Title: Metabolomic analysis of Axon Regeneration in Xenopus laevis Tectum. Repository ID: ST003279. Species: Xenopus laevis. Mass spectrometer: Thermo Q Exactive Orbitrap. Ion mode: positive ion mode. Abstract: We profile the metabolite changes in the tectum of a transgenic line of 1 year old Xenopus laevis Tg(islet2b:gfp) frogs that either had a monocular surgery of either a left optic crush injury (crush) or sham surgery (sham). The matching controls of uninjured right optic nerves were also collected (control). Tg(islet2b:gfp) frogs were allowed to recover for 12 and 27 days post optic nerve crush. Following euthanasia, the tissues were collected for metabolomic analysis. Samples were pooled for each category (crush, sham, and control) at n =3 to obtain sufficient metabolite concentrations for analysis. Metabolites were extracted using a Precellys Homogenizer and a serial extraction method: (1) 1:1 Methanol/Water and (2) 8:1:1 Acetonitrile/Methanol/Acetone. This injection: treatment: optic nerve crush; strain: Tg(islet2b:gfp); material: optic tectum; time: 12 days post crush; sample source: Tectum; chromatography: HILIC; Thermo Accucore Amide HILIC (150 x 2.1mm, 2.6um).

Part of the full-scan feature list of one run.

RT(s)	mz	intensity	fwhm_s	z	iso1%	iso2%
5	102.091	9.9e5	4	-	-	-
6	88.112	1.1e6	4	1	6	-
6	146.117	1.1e6	4	1	7	-
6	298.310	1.0e6	4	1	19	2
6	167.154	1.0e6	4	1	9	-
6	83.061	9.0e5	4	1	5	-
6	279.092	7.1e5	4	1	20	-
6	352.181	7.1e5	4	1	22	3
6	113.107	5.7e5	4	1	6	-
6	344.227	5.3e5	5	1	15	-
6	360.361	5.2e5	4	1	30	4
6	305.156	5.2e5	4	1	13	-
6	388.253	5.0e5	5	1	19	-
6	203.175	4.6e5	4	1	12	-
6	282.315	4.2e5	4	1	18	25
6	300.201	4.2e5	5	1	12	-
6	79.990	3.8e5	4	-	-	-
6	263.088	3.8e5	4	1	18	5
6	233.201	3.7e5	4	1	18	-
6	353.144	3.7e5	5	1	27	4
6	118.123	3.6e5	4	-	-	-
6	576.409	3.5e5	6	1	32	5
6	432.279	3.5e5	5	1	20	-
6	87.100	3.5e5	4	-	-	-
6	261.130	3.5e5	4	1	13	-
6	300.325	3.5e5	4	1	25	-
6	349.182	3.3e5	4	1	18	-
6	532.383	3.2e5	7	1	30	-
6	217.104	3.1e5	4	1	8	-
6	102.128	3.1e5	4	1	6	-
6	409.182	3.1e5	4	1	21	5
6	139.123	3.1e5	4	-	-	-
6	610.370	3.0e5	6	1	32	33
6	318.291	3.0e5	4	1	22	30
6	365.156	2.9e5	4	1	17	6
6	566.344	2.9e5	7	1	29	-
6	324.150	2.6e5	4	1	23	-
6	393.208	2.6e5	4	1	19	-
6	346.309	2.5e5	4	1	22	-
6	453.208	2.5e5	4	1	18	-
6	273.166	2.4e5	4	1	13	-
6	256.175	2.4e5	5	1	10	-
6	476.305	2.3e5	5	1	22	-
6	620.435	2.3e5	7	1	40	8
6	125.107	2.2e5	4	-	-	-
6	488.357	2.2e5	6	1	27	-
6	328.232	2.1e5	4	1	17	-
6	103.095	2.1e5	4	-	-	-
6	522.318	2.1e5	5	1	28	26
6	497.234	2.1e5	4	1	22	-
6	116.107	2.0e5	4	-	-	-
6	654.396	2.0e5	6	1	40	32
6	132.102	1.9e5	4	-	-	-
6	321.130	1.9e5	4	1	18	-
6	69.045	1.9e5	4	-	-	-
6	118.086	1.7e5	4	-	-	-
6	437.234	1.7e5	4	1	19	-
6	520.331	1.6e5	4	1	23	-
6	277.113	1.6e5	4	1	25	-
6	95.061	1.5e5	4	-	-	-
6	664.461	1.5e5	6	1	37	12
6	144.982	1.5e5	4	-	-	-
6	81.045	1.5e5	4	-	-	-
6	698.422	1.4e5	7	1	35	33
6	228.268	1.4e5	4	1	18	-
6	372.258	1.4e5	5	1	14	-
6	313.197	1.3e5	4	-	-	-
6	541.261	1.3e5	4	1	26	-
6	123.079	1.3e5	4	-	-	-
6	277.104	1.3e5	4	-	-	-
6	444.331	1.3e5	5	1	23	-
6	119.118	1.2e5	4	-	-	-
6	326.377	1.2e5	4	1	21	-
6	318.278	1.2e5	4	1	27	-
6	493.312	1.2e5	4	1	29	-
6	240.180	1.1e5	5	-	-	-
6	100.112	1.1e5	4	-	-	-
6	481.260	1.1e5	4	1	16	-
6	337.145	1.1e5	4	1	19	-
6	631.299	1.1e5	4	1	32	30
6	153.138	1.1e5	4	-	-	-
6	472.362	1.1e5	5	1	25	-
6	342.336	1.1e5	4	1	17	-
6	308.242	1.0e5	5	-	-	-
6	597.338	1.0e5	4	1	32	-
6	111.092	1.0e5	4	-	-	-
6	564.357	1.0e5	4	1	18	-
6	553.312	9.9e4	4	1	38	-
6	585.287	9.7e4	4	1	25	-
6	242.283	9.6e4	4	1	16	-
6	212.149	9.2e4	4	-	-	-
6	708.487	9.0e4	7	1	35	-
6	742.448	8.9e4	5	1	37	26
6	155.144	8.8e4	4	-	-	-
6	641.364	8.8e4	4	1	32	-
6	141.138	8.7e4	4	-	-	-
6	527.273	8.6e4	4	1	30	30
6	348.325	8.6e4	4	1	27	-
6	208.117	8.5e4	4	-	-	-
6	537.338	8.4e4	4	1	37	-
6	331.208	8.3e4	4	-	-	-
11	102.092	9.6e5	5	1	5	-
11	88.112	2.8e5	5	-	-	-
11	79.990	2.3e5	4	-	-	-
12	146.117	5.7e5	4	1	7	-
12	217.104	1.9e5	4	-	-	-
12	282.315	1.8e5	4	-	-	-
12	203.175	1.8e5	4	-	-	-
12	118.123	1.7e5	4	-	-	-
12	409.182	1.2e5	4	-	-	-
12	132.102	1.1e5	4	-	-	-
12	453.208	1.1e5	4	1	18	-
12	118.086	1.0e5	4	-	-	-
12	116.107	1.0e5	4	-	-	-
12	144.982	8.3e4	4	-	-	-
19	146.117	4.9e5	4	1	19	-
20	324.150	1.6e5	5	-	-	-
21	256.299	1.1e6	5	-	-	-
21	167.154	1.0e6	5	1	10	-
21	298.310	8.3e5	5	1	21	2
21	279.093	7.2e5	5	1	19	-
21	113.107	6.5e5	5	-	-	-
21	352.181	5.0e5	5	1	21	2
21	305.156	4.6e5	5	1	13	-
21	217.104	4.0e5	5	1	9	-
21	203.175	3.9e5	5	1	10	-
21	261.130	3.8e5	5	1	10	-
21	282.315	3.7e5	5	1	18	14
21	118.123	3.6e5	5	-	-	-
21	300.325	3.4e5	5	1	20	-
21	388.253	3.4e5	14	-	-	-
21	263.088	3.3e5	5	1	15	-
21	233.201	2.8e5	5	1	15	-
21	349.182	2.8e5	10	1	14	-
21	139.123	2.7e5	5	1	7	-
21	273.166	2.7e5	5	1	11	-
21	365.156	2.7e5	5	1	14	-
21	353.144	2.7e5	14	1	26	-
21	132.102	2.5e5	4	-	-	-
21	409.182	2.5e5	5	1	17	-
21	118.086	2.4e5	5	-	-	-
21	125.107	2.3e5	5	-	-	-
21	116.107	2.3e5	4	-	-	-
21	453.208	2.2e5	10	1	18	-
21	393.208	1.9e5	10	1	19	-
21	321.130	1.8e5	5	-	-	-
21	346.309	1.8e5	5	1	24	-
21	497.235	1.7e5	10	1	21	-
21	144.982	1.6e5	4	-	-	-
21	119.118	1.3e5	5	-	-	-
21	437.235	1.3e5	10	1	19	-
21	277.113	1.3e5	6	1	23	-
21	328.232	1.3e5	6	-	-	-
21	313.198	1.2e5	5	1	15	-
21	215.125	1.2e5	5	-	-	-
21	277.104	1.1e5	5	-	-	-
21	153.138	1.1e5	4	-	-	-
21	337.145	1.1e5	6	1	22	-
21	155.144	1.1e5	4	-	-	-
21	520.331	1.1e5	12	-	-	-
21	361.365	1.0e5	6	-	-	-
21	208.117	9.3e4	5	-	-	-
21	342.336	8.9e4	5	1	21	-
21	195.122	8.8e4	4	-	-	-
21	233.078	8.7e4	4	-	-	-
21	240.180	8.6e4	5	-	-	-
21	597.338	8.5e4	10	1	34	-
21	141.138	8.5e4	5	-	-	-
21	372.258	8.4e4	6	-	-	-
21	493.312	8.4e4	10	1	27	-
21	146.980	8.4e4	4	-	-	-
21	481.261	8.3e4	10	1	22	-
24	105.042	9.7e5	4	-	-	-
24	105.111	9.1e5	4	1	3	-
24	88.112	8.0e5	4	1	5	-
24	87.100	2.5e5	4	-	-	-
24	79.990	2.3e5	4	-	-	-
24	95.061	1.7e5	4	-	-	-
24	103.095	1.5e5	4	-	-	-
24	69.045	1.0e5	4	-	-	-
26	279.093	6.0e5	4	1	19	-
26	541.261	1.2e5	10	1	25	-
26	585.287	8.7e4	10	-	-	-
26	240.180	8.3e4	4	-	-	-
32	256.299	1.1e6	6	1	16	2
32	298.309	7.4e5	6	1	20	-
32	146.117	7.4e5	5	1	8	-
32	279.092	6.3e5	6	1	21	-
32	352.181	6.0e5	6	1	22	-
32	360.361	3.8e5	6	1	26	-
32	344.227	3.5e5	6	1	16	-
32	388.253	3.1e5	6	1	16	-
32	300.201	3.1e5	6	-	-	-
32	263.088	2.8e5	6	1	19	4
32	300.325	2.8e5	6	1	19	-
32	305.156	2.8e5	5	1	12	-
32	282.315	2.6e5	5	1	19	30
32	233.200	2.6e5	6	1	15	-
32	353.144	2.5e5	6	1	25	-
32	324.150	2.4e5	6	1	21	-
32	318.291	2.4e5	6	1	19	33
32	432.279	2.3e5	6	1	19	-
32	217.104	2.3e5	5	1	7	-
32	261.130	2.2e5	5	-	-	-
32	203.175	2.2e5	5	-	-	-
32	118.123	2.1e5	6	-	-	-
32	139.123	2.1e5	6	-	-	-
32	346.309	1.9e5	6	1	21	-
32	476.305	1.6e5	6	1	23	-
32	273.166	1.6e5	5	1	12	-
32	328.232	1.6e5	6	-	-	-
32	132.102	1.4e5	5	-	-	-
32	240.180	1.3e5	6	1	11	-
32	116.107	1.2e5	5	-	-	-
32	118.086	1.2e5	5	-	-	-
32	228.268	1.1e5	6	-	-	-
32	308.242	1.1e5	6	1	16	-
32	277.113	1.0e5	6	-	-	-
32	144.982	9.5e4	5	-	-	-
32	326.377	8.7e4	6	1	23	-
32	372.258	8.7e4	6	1	21	-
32	533.386	8.3e4	6	-	-	-
32	318.278	8.2e4	6	-	-	-
33	102.091	7.8e5	6	-	-	-
33	620.435	2.1e5	6	-	-	-
33	654.396	1.9e5	6	1	32	-
33	488.356	1.8e5	6	-	-	-
33	125.107	1.8e5	6	1	8	-
33	522.317	1.6e5	6	1	27	27
33	182.190	1.1e5	6	-	-	-
33	478.291	8.9e4	6	-	-	-
33	130.159	8.8e4	6	-	-	-
37	88.112	3.3e5	4	-	-	-
39	585.288	1.1e6	4	-	-	-
39	576.409	1.1e6	4	1	30	-
39	100.112	1.1e6	4	-	-	-
39	481.261	1.0e6	4	1	22	-
39	123.079	1.0e6	4	-	-	-
39	610.370	1.0e6	4	1	34	27
39	104.109	9.9e5	4	-	-	-
39	168.157	9.9e5	4	1	14	-
39	228.268	9.4e5	4	1	16	-
39	277.114	9.4e5	4	1	21	-
39	520.332	9.1e5	4	1	27	-
39	597.339	9.1e5	4	1	39	-
39	105.104	9.0e5	4	-	-	-
39	587.274	8.8e5	4	1	28	-
39	104.105	8.8e5	5	-	-	-
39	217.104	8.8e5	4	-	-	-
39	566.344	8.8e5	4	1	27	28
39	104.104	8.8e5	4	-	-	-
39	620.436	8.6e5	4	1	30	-
39	342.336	8.6e5	4	-	-	-
39	273.167	8.2e5	4	1	13	-
39	79.990	7.8e5	4	-	-	-
39	631.300	7.8e5	4	-	-	-
39	654.396	7.8e5	4	1	30	32
39	641.365	7.6e5	4	1	36	-
39	629.314	7.6e5	4	1	29	-
39	81.045	7.4e5	4	-	-	-
39	144.982	7.3e5	4	-	-	-
39	330.315	7.2e5	4	-	-	-
39	553.313	7.0e5	4	1	31	-
39	89.116	7.0e5	5	-	-	-
39	153.138	7.0e5	4	-	-	-
39	318.279	7.0e5	4	1	23	-
39	326.378	6.9e5	4	1	26	-
39	101.108	6.8e5	4	-	-	-
39	141.138	6.7e5	4	-	-	-
39	493.313	6.6e5	4	1	23	-
39	525.287	6.6e5	4	-	-	-
39	296.294	6.4e5	4	-	-	-
39	277.104	6.4e5	4	-	-	-
39	675.326	6.1e5	4	1	41	38
39	564.358	6.1e5	4	1	24	-
39	328.232	6.1e5	4	1	16	-
39	106.111	6.0e5	4	-	-	-
39	698.423	6.0e5	4	1	38	30
39	488.357	5.9e5	4	1	30	-
39	664.462	5.9e5	4	1	36	-
39	522.318	5.8e5	4	1	28	30
39	130.159	5.8e5	4	-	-	-
39	348.325	5.7e5	4	1	18	-
39	685.391	5.7e5	4	1	37	-
39	242.284	5.7e5	4	1	20	-
39	196.206	5.5e5	4	-	-	-
39	673.340	5.3e5	5	-	-	-
39	94.066	5.2e5	4	-	-	-
39	719.352	5.2e5	4	1	40	-
39	97.076	5.2e5	4	-	-	-
39	569.314	4.9e5	4	-	-	-
39	537.339	4.7e5	4	1	32	-
39	270.279	4.7e5	4	-	-	-
39	368.424	4.7e5	4	1	31	-
39	119.118	4.5e5	4	-	-	-
39	155.144	4.4e5	4	-	-	-
39	337.146	4.4e5	4	-	-	-
39	129.139	4.3e5	4	-	-	-
39	527.274	4.2e5	4	1	29	28
39	608.384	4.2e5	4	1	30	-
39	509.287	4.2e5	4	-	-	-
39	312.289	4.1e5	4	-	-	-
39	543.248	4.1e5	4	-	-	-
39	106.086	4.1e5	4	-	-	-
39	366.291	4.1e5	4	1	27	25
39	239.148	4.1e5	4	-	-	-
39	160.133	4.0e5	4	-	-	-
39	571.300	4.0e5	4	-	-	-
39	374.341	4.0e5	4	-	-	-
39	581.365	3.9e5	4	1	41	-
39	302.284	3.7e5	4	-	-	-
39	314.305	3.7e5	4	-	-	-
39	313.198	3.7e5	4	-	-	-
39	451.193	3.6e5	6	-	-	-
39	407.167	3.6e5	5	-	-	-
39	371.092	3.6e5	4	-	-	-
39	90.977	3.6e5	5	-	-	-
39	717.366	3.5e5	4	-	-	-
39	615.326	3.5e5	4	1	35	-
39	126.128	3.5e5	4	-	-	-
39	188.164	3.5e5	4	-	-	-
39	347.167	3.5e5	4	-	-	-
39	742.449	3.4e5	4	1	43	-
39	729.418	3.4e5	4	-	-	-
39	114.128	3.4e5	4	-	-	-
39	331.208	3.4e5	4	-	-	-
39	91.055	3.4e5	4	-	-	-
39	708.488	3.4e5	4	1	42	-
39	449.286	3.4e5	4	-	-	-
39	270.315	3.4e5	4	-	-	-
39	613.340	3.3e5	6	-	-	-
39	372.258	3.3e5	4	-	-	-
39	763.378	3.3e5	4	-	-	-
39	625.391	3.3e5	4	1	33	-
39	495.219	3.3e5	5	-	-	-
39	146.980	3.1e5	4	-	-	-
39	182.190	3.1e5	4	-	-	-
39	127.123	3.1e5	4	-	-	-
39	169.170	3.1e5	4	-	-	-
39	386.238	3.0e5	4	-	-	-
39	202.180	2.8e5	4	-	-	-
39	752.514	2.8e5	4	-	-	-
39	483.248	2.8e5	4	-	-	-
39	659.352	2.8e5	4	-	-	-
39	633.297	2.7e5	4	1	32	-
39	539.246	2.7e5	8	-	-	-
39	338.260	2.7e5	4	-	-	-
39	312.362	2.7e5	4	-	-	-
39	69.045	2.6e5	4	-	-	-
39	150.128	2.6e5	4	-	-	-
39	303.141	2.6e5	4	-	-	-
39	652.410	2.5e5	4	-	-	-
39	669.417	2.5e5	5	-	-	-
39	472.362	2.4e5	4	-	-	-
39	85.077	2.4e5	4	-	-	-
39	478.292	2.3e5	4	-	-	-
39	342.212	2.3e5	4	-	-	-
39	283.175	2.3e5	4	-	-	-
39	285.328	2.3e5	4	-	-	-
39	460.274	2.3e5	5	-	-	-
39	90.092	2.2e5	4	-	-	-
39	696.437	2.2e5	4	-	-	-
39	313.321	2.2e5	4	-	-	-
39	430.264	2.2e5	4	-	-	-
39	155.154	2.2e5	4	-	-	-
39	158.154	2.1e5	4	-	-	-
39	195.122	2.1e5	4	-	-	-
39	165.138	2.0e5	4	-	-	-
39	391.193	2.0e5	4	-	-	-
39	136.112	2.0e5	5	-	-	-
39	416.248	2.0e5	5	-	-	-
39	786.475	1.9e5	4	1	51	-
39	773.444	1.9e5	6	-	-	-
39	474.290	1.9e5	4	-	-	-
39	71.082	1.8e5	4	-	-	-
39	144.138	1.8e5	4	-	-	-
39	285.290	1.8e5	4	-	-	-
39	228.232	1.8e5	4	-	-	-
39	405.053	1.8e5	4	-	-	-
39	499.222	1.8e5	4	-	-	-
39	172.169	1.8e5	5	-	-	-
39	416.284	1.7e5	4	-	-	-
39	465.260	1.7e5	4	-	-	-
39	272.294	1.7e5	4	-	-	-
39	703.378	1.6e5	4	-	-	-
39	276.268	1.6e5	4	-	-	-
39	516.388	1.6e5	4	-	-	-
39	387.086	1.6e5	4	-	-	-
39	550.350	1.5e5	5	-	-	-
39	560.414	1.5e5	5	-	-	-
39	84.064	1.5e5	5	-	-	-
39	389.250	1.5e5	4	-	-	-
39	405.261	1.5e5	5	-	-	-
39	545.244	1.4e5	5	-	-	-
39	479.095	1.4e5	4	-	-	-
39	506.323	1.4e5	5	-	-	-
39	807.404	1.4e5	9	-	-	-
39	186.185	1.4e5	5	-	-	-
39	128.143	1.4e5	9	-	-	-
39	183.149	1.4e5	6	-	-	-
